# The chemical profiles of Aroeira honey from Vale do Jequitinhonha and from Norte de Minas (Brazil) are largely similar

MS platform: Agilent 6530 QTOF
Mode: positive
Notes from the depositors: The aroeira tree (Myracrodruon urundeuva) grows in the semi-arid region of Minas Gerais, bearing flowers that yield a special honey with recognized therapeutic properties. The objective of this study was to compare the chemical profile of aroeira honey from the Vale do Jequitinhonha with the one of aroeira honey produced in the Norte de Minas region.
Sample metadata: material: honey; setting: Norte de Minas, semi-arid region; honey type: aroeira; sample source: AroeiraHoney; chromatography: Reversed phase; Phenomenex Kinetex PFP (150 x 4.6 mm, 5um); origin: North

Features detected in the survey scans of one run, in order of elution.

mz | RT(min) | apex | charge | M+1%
385.115 | 11.82 | 1.8e3 | - | -
201.117 | 11.82 | 1.6e3 | - | -
427.142 | 11.82 | 1.5e3 | - | -
136.106 | 11.82 | 1.4e3 | - | -
291.190 | 11.83 | 3.4e3 | - | -
289.093 | 11.83 | 2.4e3 | - | -
163.107 | 11.83 | 2.1e3 | - | -
283.080 | 11.84 | 4.6e3 | 1 | 26
209.110 | 11.84 | 4.0e3 | - | -
181.116 | 11.84 | 3.4e3 | - | -
111.038 | 11.84 | 2.7e3 | - | -
153.122 | 11.84 | 2.1e3 | - | -
210.143 | 11.84 | 1.4e3 | - | -
210.117 | 11.84 | 1.2e3 | - | -
246.201 | 11.85 | 3.3e3 | - | -
128.945 | 11.85 | 2.3e3 | - | -
110.062 | 11.85 | 1.9e3 | - | -
315.146 | 11.85 | 1.8e3 | - | -
353.144 | 11.85 | 1.6e3 | - | -
269.124 | 11.85 | 1.5e3 | - | -
240.936 | 11.85 | 2.9e3 | - | -
243.150 | 11.85 | 2.4e3 | - | -
253.097 | 11.85 | 1.6e3 | - | -
158.148 | 11.86 | 4.0e3 | 1 | 18
333.151 | 11.86 | 3.8e3 | - | -
428.225 | 11.86 | 2.3e3 | 2 | 59
154.056 | 11.86 | 1.8e3 | - | -
122.123 | 11.86 | 1.2e3 | - | -
237.102 | 11.87 | 1.6e3 | - | -
185.111 | 11.87 | 1.3e3 | - | -
429.233 | 11.87 | 1.2e3 | - | -
421.168 | 11.87 | 1.2e3 | - | -
412.170 | 11.88 | 4.0e3 | - | -
151.107 | 11.88 | 1.3e3 | - | -
331.100 | 11.88 | 1.2e3 | - | -
110.065 | 11.88 | 1.2e3 | - | -
213.143 | 11.89 | 3.8e3 | - | -
581.274 | 11.89 | 2.5e3 | - | -
264.098 | 11.89 | 1.5e3 | - | -
454.194 | 11.89 | 1.3e3 | - | -
241.938 | 11.90 | 2.0e3 | - | -
139.000 | 11.90 | 1.5e3 | - | -
151.069 | 11.90 | 1.4e3 | - | -
273.165 | 11.90 | 1.2e3 | - | -
253.135 | 11.90 | 4.6e3 | 1 | 21
296.084 | 11.90 | 3.6e3 | - | -
268.059 | 11.90 | 2.3e3 | - | -
210.085 | 11.91 | 3.8e3 | - | -
278.072 | 11.91 | 1.8e3 | - | -
256.090 | 11.91 | 1.7e3 | - | -
405.103 | 11.91 | 1.3e3 | - | -
421.068 | 11.91 | 1.3e3 | - | -
108.075 | 11.92 | 2.6e3 | - | -
279.058 | 11.92 | 1.7e3 | - | -
182.091 | 11.92 | 1.6e3 | - | -
296.160 | 11.92 | 1.3e3 | - | -
118.912 | 11.93 | 2.0e3 | - | -
223.088 | 11.93 | 1.8e3 | - | -
471.135 | 11.93 | 1.6e3 | - | -
139.002 | 11.93 | 1.2e3 | - | -
269.126 | 11.93 | 1.2e3 | - | -
235.081 | 11.94 | 2.3e3 | - | -
211.084 | 11.94 | 2.1e3 | - | -
353.110 | 11.94 | 1.3e3 | - | -
170.991 | 11.94 | 1.2e3 | - | -
249.103 | 11.95 | 3.1e3 | - | -
449.786 | 11.95 | 1.9e3 | - | -
427.135 | 11.95 | 1.8e3 | - | -
201.011 | 11.95 | 1.5e3 | - | -
112.950 | 11.95 | 1.5e3 | - | -
427.093 | 11.95 | 1.4e3 | - | -
114.086 | 11.95 | 1.3e3 | - | -
455.179 | 11.95 | 1.3e3 | - | -
369.147 | 11.96 | 5.1e3 | 1 | 30
369.056 | 11.96 | 2.0e3 | - | -
109.064 | 11.96 | 2.0e3 | - | -
265.136 | 11.96 | 1.9e3 | - | -
120.075 | 11.96 | 1.7e3 | - | -
336.101 | 11.96 | 1.3e3 | - | -
309.125 | 11.96 | 3.4e3 | 1 | 30
405.241 | 11.96 | 2.7e3 | - | -
396.174 | 11.96 | 2.1e3 | - | -
353.151 | 11.96 | 1.7e3 | - | -
349.118 | 11.96 | 1.4e3 | - | -
193.150 | 11.96 | 1.3e3 | - | -
162.107 | 11.96 | 1.2e3 | - | -
315.146 | 11.97 | 5.0e3 | - | -
361.091 | 11.97 | 1.4e3 | - | -
223.057 | 11.97 | 1.3e3 | - | -
305.124 | 11.98 | 4.6e3 | 1 | 19
220.105 | 11.98 | 2.4e3 | - | -
414.149 | 11.98 | 1.8e3 | - | -
331.104 | 11.98 | 1.6e3 | - | -
384.192 | 11.98 | 1.2e3 | - | -
221.112 | 11.98 | 1.2e3 | - | -
367.060 | 11.99 | 4.2e3 | 1 | 30
251.156 | 11.99 | 4.1e3 | - | -
121.023 | 11.99 | 3.6e3 | - | -
297.105 | 11.99 | 3.6e3 | - | -
149.052 | 11.99 | 2.9e3 | - | -
